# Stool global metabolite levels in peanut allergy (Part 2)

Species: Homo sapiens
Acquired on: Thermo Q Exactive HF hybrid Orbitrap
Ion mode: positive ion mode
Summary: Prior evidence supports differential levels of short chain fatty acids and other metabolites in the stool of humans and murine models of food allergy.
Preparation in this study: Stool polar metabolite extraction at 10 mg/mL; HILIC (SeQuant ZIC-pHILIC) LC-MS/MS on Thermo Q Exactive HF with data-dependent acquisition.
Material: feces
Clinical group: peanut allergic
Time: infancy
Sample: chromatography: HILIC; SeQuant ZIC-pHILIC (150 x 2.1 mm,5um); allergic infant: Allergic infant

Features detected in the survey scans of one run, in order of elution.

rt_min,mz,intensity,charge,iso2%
27.12,143.040,1.8e5,-,-
27.12,122.007,1.6e5,-,-
27.12,146.981,1.6e5,-,-
27.12,138.092,1.4e5,-,-
27.17,119.040,1.7e5,-,-
27.17,180.045,1.4e5,-,-
27.34,84.912,6.5e5,-,-
27.34,86.909,2.5e5,-,-
27.36,143.040,1.6e5,-,-
27.38,184.921,1.7e5,-,-
27.38,119.040,1.5e5,-,-
27.63,122.946,2.0e5,-,-
27.66,153.958,1.6e5,-,-
27.77,216.868,2.1e5,-,-
27.77,338.831,1.4e5,-,-
27.79,338.833,1.3e5,-,-
27.81,79.991,7.5e5,-,-
27.83,122.946,1.6e5,-,-
27.91,153.958,1.4e5,-,-
28.17,200.894,1.3e5,-,-
28.32,184.920,1.4e5,-,-
28.94,120.973,1.4e5,-,-
29.09,202.922,1.7e5,-,-
29.24,162.930,1.4e5,-,-
29.66,120.973,1.6e5,-,-
29.75,234.078,1.4e5,-,-
29.88,234.078,1.4e5,-,-
